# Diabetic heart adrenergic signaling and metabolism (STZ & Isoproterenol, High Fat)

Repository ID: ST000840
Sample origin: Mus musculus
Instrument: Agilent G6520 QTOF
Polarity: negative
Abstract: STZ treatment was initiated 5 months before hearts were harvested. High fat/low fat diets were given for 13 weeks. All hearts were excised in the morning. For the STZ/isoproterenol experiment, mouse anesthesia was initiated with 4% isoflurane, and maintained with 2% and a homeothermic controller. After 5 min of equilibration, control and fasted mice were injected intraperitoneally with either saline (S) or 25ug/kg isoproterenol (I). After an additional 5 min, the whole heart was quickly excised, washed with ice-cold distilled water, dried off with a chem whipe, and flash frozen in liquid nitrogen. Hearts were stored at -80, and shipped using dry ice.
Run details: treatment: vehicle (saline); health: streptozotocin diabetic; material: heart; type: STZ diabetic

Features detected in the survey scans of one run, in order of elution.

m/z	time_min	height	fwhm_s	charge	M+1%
390.232	2.59	8.5e2	9	-	-
136.883	2.61	1.4e3	16	-	-
263.030	2.61	1.1e3	17	-	-
258.905	2.61	9.0e2	7	-	-
227.056	2.61	9.0e2	18	-	-
112.043	2.62	3.0e3	27	-	-
872.548	2.62	9.8e2	33	-	-
812.494	2.62	9.0e2	16	1	71
269.043	2.64	8.2e2	9	-	-
430.957	2.64	8.1e2	14	-	-
807.954	2.66	1.1e3	7	-	-
851.475	2.66	1.0e3	18	1	54
672.508	2.66	9.7e2	8	1	55
330.963	2.66	8.2e2	15	-	-
848.471	2.69	3.4e3	25	-	-
172.948	2.69	2.2e3	58	-	-
817.607	2.69	1.5e3	37	-	-
258.907	2.69	1.2e3	23	-	-
248.959	2.69	1.1e3	23	-	-
850.468	2.71	1.9e3	22	-	-
208.059	2.71	9.4e2	18	-	-
538.272	2.72	1.2e3	12	-	-
159.092	2.72	1.1e3	15	-	-
265.028	2.72	1.1e3	19	-	-
465.103	2.72	9.7e2	9	-	-
768.507	2.74	1.3e3	9	-	-
578.307	2.74	9.4e2	4	-	-
514.271	2.76	2.1e3	7	1	36
283.094	2.76	1.1e3	7	-	-
407.138	2.76	9.7e2	29	-	-
154.937	2.77	1.9e3	29	-	-
324.032	2.77	1.6e3	21	-	-
289.049	2.77	9.0e2	13	-	-
600.207	2.79	1.5e3	4	-	-
301.006	2.79	1.4e3	17	-	-
245.062	2.79	9.2e2	16	-	-
794.529	2.81	1.5e3	11	-	-
795.554	2.81	8.7e2	31	-	-
282.026	2.82	1.7e3	24	-	-
863.497	2.84	1.3e3	23	-	-
120.031	2.84	1.2e3	41	-	-
864.488	2.84	1.1e3	14	-	-
267.077	2.84	9.1e2	15	-	-
200.045	2.86	1.4e3	25	-	-
552.282	2.86	9.3e2	15	-	-
600.198	2.87	2.9e3	14	1	37
578.230	2.87	2.1e3	13	1	40
604.193	2.87	9.6e2	12	-	-
288.060	2.87	9.4e2	16	-	-
546.239	2.89	3.4e3	13	1	33
598.188	2.89	3.3e3	12	-	-
110.018	2.89	2.1e3	29	-	-
886.522	2.91	2.2e3	34	1	58
135.040	2.91	2.1e3	47	-	-
640.171	2.91	1.9e3	13	1	36
329.235	2.91	1.8e3	16	-	-
451.301	2.91	1.5e3	6	-	-
1087.484	2.91	8.4e2	7	1	69
1025.527	2.92	4.5e3	10	1	56
1071.506	2.92	4.3e3	9	1	63
528.283	2.92	3.6e3	13	1	28
560.220	2.92	2.7e3	18	1	34
599.208	2.92	2.5e3	72	-	-
479.165	2.92	1.4e3	8	1	39
1047.526	2.92	1.4e3	8	1	61
289.047	2.92	1.0e3	20	-	-
303.218	2.94	4.1e3	13	1	25
309.132	2.94	2.8e3	6	-	-
250.133	2.94	2.3e3	6	-	-
479.158	2.94	1.5e3	14	-	-
987.545	2.94	1.5e3	9	1	60
559.216	2.94	1.3e3	12	-	-
214.036	2.94	1.3e3	11	-	-
391.270	2.94	1.2e3	34	-	-
508.323	2.94	9.0e2	12	-	-
1003.546	2.95	1.7e3	10	1	64
1023.517	2.95	9.2e2	11	1	59
179.169	2.95	8.9e2	6	-	-
802.531	2.95	8.7e2	17	-	-
1001.526	2.97	2.2e3	10	1	48
211.068	2.97	2.1e3	59	-	-
300.185	2.97	1.8e3	10	-	-
504.288	2.97	1.6e3	14	-	-
977.527	2.97	1.4e3	10	1	49
107.029	2.97	1.4e3	18	-	-
961.539	2.97	1.4e3	5	-	-
351.202	2.97	1.3e3	10	-	-
439.267	2.97	1.1e3	15	-	-
518.230	2.97	9.1e2	9	-	-
672.511	2.97	8.4e2	16	-	-
498.241	2.99	3.8e3	12	-	-
196.027	2.99	3.6e3	19	-	-
558.215	2.99	3.6e3	14	1	27
321.195	2.99	3.5e3	8	-	-
337.189	2.99	3.3e3	7	-	-
307.180	2.99	3.1e3	8	-	-
177.154	2.99	2.2e3	10	-	-
298.170	2.99	2.1e3	9	-	-
937.541	2.99	1.3e3	16	-	-
558.301	2.99	1.2e3	12	-	-
499.253	2.99	1.1e3	15	-	-
506.299	2.99	8.7e2	18	-	-
535.222	2.99	8.6e2	10	-	-
578.529	2.99	8.2e2	28	-	-
241.061	3.00	3.0e3	13	-	-
1005.559	3.00	2.5e3	10	1	59
484.265	3.00	9.3e2	14	-	-
367.211	3.02	3.5e3	12	1	27
522.245	3.02	2.7e3	22	1	29
494.223	3.02	2.1e3	16	-	-
168.979	3.02	1.9e3	9	-	-
143.037	3.02	1.7e3	30	-	-
554.312	3.02	1.2e3	11	1	45
957.558	3.02	1.2e3	8	-	-
458.244	3.02	1.1e3	15	-	-
939.538	3.02	1.0e3	19	1	48
233.065	3.02	9.9e2	19	-	-
486.273	3.02	8.2e2	13	-	-
536.227	3.04	3.8e3	13	1	36
450.276	3.04	3.4e3	16	-	-
323.174	3.04	1.9e3	7	-	-
520.236	3.04	1.8e3	15	-	-
981.555	3.04	1.1e3	13	1	55
979.540	3.04	1.0e3	11	-	-
227.190	3.04	8.8e2	10	-	-
534.218	3.05	2.6e3	17	-	-
936.540	3.05	1.5e3	29	-	-
483.292	3.05	1.1e3	16	-	-
959.576	3.05	1.0e3	6	-	-
933.561	3.05	9.8e2	9	-	-
938.528	3.07	1.2e3	23	-	-
377.218	3.07	1.2e3	6	-	-
465.122	3.07	1.1e3	9	-	-
596.198	3.07	9.5e2	18	-	-
955.541	3.07	8.4e2	11	-	-
279.149	3.09	4.1e3	10	-	-
353.189	3.09	4.0e3	11	1	28
510.215	3.09	3.1e3	14	1	29
397.213	3.09	2.7e3	7	-	-
451.294	3.09	1.8e3	9	-	-
60.989	3.09	1.8e3	41	-	-
614.498	3.09	1.3e3	6	-	-
554.221	3.09	1.3e3	11	-	-
116.956	3.09	8.5e2	18	-	-
839.468	3.10	3.4e3	7	1	70
318.968	3.10	1.7e3	5	-	-
441.229	3.10	1.4e3	11	1	26
310.160	3.10	1.1e3	8	-	-
274.168	3.10	8.4e2	8	-	-
503.277	3.10	8.2e2	5	-	-
272.154	3.12	1.7e3	9	-	-
269.040	3.12	1.7e3	51	-	-
146.019	3.12	1.3e3	13	-	-
485.263	3.12	1.0e3	13	-	-
602.281	3.14	9.9e2	23	-	-
309.259	3.14	9.2e2	6	-	-
168.056	3.15	4.1e3	41	-	-
289.127	3.15	3.3e3	42	-	-
349.189	3.15	2.9e3	8	1	22
288.150	3.15	1.4e3	34	-	-
248.962	3.15	1.2e3	24	-	-
850.478	3.15	1.0e3	12	-	-
208.060	3.15	1.0e3	62	-	-
824.519	3.15	8.8e2	6	-	-
444.114	3.15	8.3e2	19	-	-
657.556	3.17	1.3e3	9	-	-
263.103	3.19	4.0e3	30	-	-
872.554	3.19	9.8e2	17	-	-
233.062	3.19	8.6e2	10	-	-
815.463	3.22	3.9e3	10	1	56
141.008	3.22	1.2e3	86	-	-
169.061	3.22	8.7e2	10	-	-
569.233	3.24	9.6e2	6	-	-
422.210	3.24	9.1e2	9	-	-
268.970	3.25	3.4e3	9	-	-
407.140	3.25	1.2e3	40	-	-
556.277	3.25	8.4e2	12	-	-
768.515	3.27	2.6e3	21	-	-
493.344	3.27	2.2e3	25	-	-
383.125	3.27	1.8e3	11	-	-
812.489	3.27	1.4e3	34	1	65
850.487	3.27	1.1e3	12	-	-
759.535	3.27	1.0e3	29	1	59
259.063	3.27	8.6e2	25	-	-
848.519	3.29	1.6e3	17	-	-
769.504	3.29	8.5e2	11	-	-
912.521	3.30	2.0e3	34	-	-
418.280	3.30	1.6e3	10	-	-
735.494	3.30	1.1e3	25	1	70
554.314	3.30	8.4e2	7	-	-
492.323	3.32	1.6e3	21	-	-
303.194	3.32	1.3e3	7	-	-
836.512	3.32	1.1e3	30	-	-
246.140	3.32	9.9e2	14	-	-
233.065	3.32	9.6e2	12	-	-
369.106	3.34	2.7e3	12	-	-
446.318	3.34	2.4e3	6	-	-
913.536	3.34	1.3e3	19	-	-
271.089	3.34	1.2e3	7	-	-
248.958	3.34	9.2e2	15	-	-
494.318	3.34	9.1e2	8	-	-
914.516	3.35	1.5e3	37	-	-
588.410	3.35	9.4e2	10	-	-
863.525	3.37	1.5e3	40	-	-
642.528	3.37	1.0e3	45	-	-
804.529	3.37	8.4e2	11	-	-
838.517	3.40	4.6e3	63	1	55
869.496	3.40	2.1e3	16	-	-
590.419	3.40	1.6e3	16	-	-
410.219	3.40	1.4e3	13	-	-
460.327	3.40	9.6e2	14	-	-
915.526	3.40	8.5e2	20	-	-
227.190	3.40	8.3e2	23	-	-
399.237	3.42	2.7e3	13	1	31
445.350	3.42	2.4e3	28	-	-
283.017	3.42	1.3e3	19	-	-
716.502	3.42	1.1e3	7	-	-
602.422	3.44	2.2e3	15	1	44
410.131	3.44	2.1e3	43	-	-
323.149	3.44	1.4e3	17	-	-
110.028	3.44	1.3e3	35	-	-
843.487	3.45	3.2e3	21	-	-
275.156	3.45	2.4e3	9	-	-
260.060	3.47	1.9e3	55	-	-
151.051	3.47	1.7e3	51	-	-
824.522	3.47	1.3e3	32	-	-
443.252	3.47	8.6e2	8	-	-
461.338	3.47	8.4e2	12	-	-
846.587	3.49	2.6e3	78	1	57
869.504	3.49	2.5e3	29	1	42
620.574	3.49	1.4e3	60	1	47
219.030	3.49	9.3e2	9	-	-
241.203	3.49	8.3e2	16	-	-
776.516	3.50	1.7e3	25	-	-
384.207	3.50	1.3e3	8	-	-
351.238	3.50	9.9e2	8	-	-
762.479	3.50	8.3e2	12	-	-
442.119	3.52	1.4e3	18	-	-
283.124	3.52	9.8e2	9	-	-
862.515	3.54	3.0e3	71	-	-
848.548	3.54	1.7e3	6	-	-
844.502	3.54	1.6e3	23	-	-
381.266	3.54	1.5e3	8	-	-
411.304	3.54	8.7e2	12	-	-
383.279	3.55	3.4e3	11	1	31
604.438	3.55	3.3e3	22	-	-
285.085	3.55	2.0e3	77	1	24
762.491	3.55	9.1e2	47	-	-
544.294	3.55	8.7e2	21	-	-
794.484	3.57	3.8e3	17	-	-
875.532	3.57	2.4e3	50	-	-
802.537	3.57	1.3e3	29	-	-
289.047	3.57	8.7e2	21	-	-
828.514	3.59	2.5e3	51	1	60
271.091	3.59	1.2e3	25	-	-
385.291	3.60	1.6e3	15	-	-
848.561	3.60	1.3e3	10	-	-
744.454	3.60	1.3e3	18	-	-
209.070	3.60	1.1e3	10	-	-
788.497	3.60	1.1e3	45	-	-
71.013	3.60	1.0e3	9	-	-
114.023	3.62	3.9e3	32	-	-
359.100	3.62	1.1e3	13	-	-
870.525	3.62	9.3e2	18	-	-
157.112	3.62	8.5e2	26	-	-
924.462	3.63	2.8e3	54	1	46
861.518	3.63	2.5e3	33	-	-
923.464	3.63	1.9e3	46	-	-
209.073	3.63	1.1e3	12	-	-
286.249	3.63	9.4e2	8	-	-
874.529	3.65	4.6e3	54	-	-
743.444	3.65	2.6e3	36	-	-
986.565	3.65	2.3e3	27	-	-
344.249	3.65	1.5e3	12	-	-
734.379	3.65	1.1e3	19	-	-
278.042	3.65	1.0e3	42	-	-
575.431	3.65	1.0e3	21	-	-
479.158	3.65	9.9e2	50	-	-
343.248	3.67	4.6e3	16	1	36
900.544	3.67	4.5e3	52	-	-
892.533	3.67	3.6e3	53	-	-
341.234	3.67	2.4e3	10	-	-
121.094	3.67	1.6e3	15	-	-
176.035	3.67	1.2e3	79	-	-
925.474	3.68	1.2e3	15	-	-
149.124	3.68	1.2e3	16	-	-
481.288	3.68	1.1e3	6	-	-
229.184	3.70	4.4e3	16	1	21
409.219	3.70	3.9e3	15	1	36
922.461	3.70	3.0e3	49	-	-
733.371	3.70	2.0e3	17	-	-
177.154	3.70	1.4e3	14	-	-
132.084	3.70	9.9e2	32	-	-
550.316	3.70	8.2e2	12	-	-
349.200	3.72	2.2e3	14	-	-
987.567	3.72	1.5e3	25	1	44
181.108	3.72	1.4e3	9	-	-
858.507	3.72	1.0e3	35	-	-
387.304	3.72	1.0e3	5	-	-
107.079	3.72	9.7e2	14	-	-
574.428	3.73	3.0e3	19	-	-
677.430	3.73	2.7e3	11	1	53
772.490	3.73	2.1e3	18	-	-
219.127	3.73	2.0e3	14	-	-
249.173	3.73	2.0e3	14	-	-
283.017	3.73	1.3e3	20	-	-
147.109	3.73	1.2e3	12	-	-
161.124	3.73	1.2e3	16	-	-
539.280	3.73	1.1e3	7	-	-
163.065	3.73	1.1e3	16	-	-
681.461	3.73	9.2e2	11	-	-
464.291	3.73	8.5e2	8	-	-
938.435	3.73	8.3e2	27	-	-
175.139	3.75	3.4e3	15	-	-
135.110	3.75	3.2e3	15	-	-
511.304	3.75	3.2e3	15	1	38
153.083	3.75	1.5e3	14	-	-
960.616	3.75	1.2e3	26	-	-
656.542	3.75	1.1e3	9	-	-
218.113	3.75	9.2e2	13	-	-
679.447	3.77	2.0e3	11	1	45
193.112	3.77	2.0e3	17	-	-
395.206	3.77	1.6e3	17	1	34
481.277	3.77	1.4e3	7	-	-
401.150	3.77	1.2e3	9	-	-
422.216	3.77	1.0e3	39	-	-
221.143	3.77	9.5e2	14	-	-
570.301	3.77	8.4e2	10	-	-
387.187	3.78	3.7e3	13	-	-
1159.950	3.78	1.4e3	10	-	-
735.385	3.78	9.5e2	7	-	-
397.218	3.78	9.0e2	11	-	-
1115.807	3.78	8.7e2	16	1	89
653.431	3.78	8.5e2	9	-	-
381.194	3.78	8.1e2	11	-	-
959.613	3.80	1.9e3	33	-	-
361.291	3.80	1.3e3	15	-	-
389.199	3.80	1.0e3	10	-	-
195.128	3.80	8.1e2	6	-	-
319.246	3.82	1.9e3	14	-	-
313.205	3.82	1.3e3	9	-	-
212.078	3.82	1.1e3	8	-	-
163.139	3.83	9.2e2	17	-	-
93.028	3.83	9.1e2	9	-	-
940.439	3.83	8.8e2	9	-	-
198.996	3.85	2.6e3	12	-	-
349.257	3.85	1.8e3	15	-	-
340.198	3.85	1.4e3	8	-	-
423.231	3.85	9.7e2	16	-	-
958.515	3.85	8.5e2	7	-	-
259.231	3.87	3.6e3	14	-	-
901.547	3.87	2.8e3	52	1	47
231.200	3.87	1.7e3	15	-	-
631.445	3.87	1.3e3	8	-	-
219.027	3.87	1.0e3	7	-	-
485.291	3.88	3.8e3	14	1	30
243.052	3.88	2.6e3	56	-	-
629.430	3.88	9.5e2	9	-	-
464.299	3.88	8.2e2	6	-	-
341.199	3.90	2.8e3	20	-	-
487.304	3.90	1.3e3	12	-	-
125.017	3.92	9.6e2	30	-	-
606.432	3.92	8.7e2	9	-	-
796.495	3.93	2.5e3	13	-	-
1130.744	3.93	1.8e3	13	1	63
827.491	3.93	1.4e3	18	-	-
607.446	3.93	1.0e3	7	-	-
198.064	3.93	9.3e2	4	-	-
481.264	3.95	4.5e3	16	-	-
323.279	3.97	2.5e3	11	1	36
291.218	3.97	2.5e3	13	-	-
801.484	3.97	2.3e3	18	-	-
845.510	3.97	1.5e3	24	-	-
825.519	3.97	1.0e3	9	-	-
851.535	3.97	9.9e2	7	-	-
321.230	3.98	2.5e3	12	-	-
362.223	3.98	1.5e3	16	-	-
377.216	4.00	4.3e3	18	-	-
482.266	4.00	1.4e3	10	-	-
363.310	4.02	3.7e3	15	-	-
823.546	4.02	2.0e3	49	-	-
131.026	4.02	1.7e3	15	-	-
271.229	4.02	1.6e3	6	-	-
583.448	4.03	4.6e3	14	1	39
585.462	4.03	2.0e3	14	-	-
592.343	4.03	1.7e3	25	-	-
337.180	4.05	4.1e3	12	-	-
143.027	4.05	3.5e3	67	-	-
378.220	4.05	1.5e3	13	-	-
318.992	4.05	1.5e3	51	-	-
742.511	4.05	1.3e3	19	-	-
463.306	4.07	3.9e3	15	1	38
716.497	4.07	2.9e3	23	1	50
71.009	4.07	2.5e3	44	-	-
1070.762	4.07	2.3e3	16	1	65
1092.771	4.07	1.8e3	8	-	-
793.512	4.08	3.9e3	24	1	41
588.445	4.08	3.6e3	19	1	40
802.539	4.08	3.5e3	20	1	61
418.277	4.08	3.5e3	15	-	-
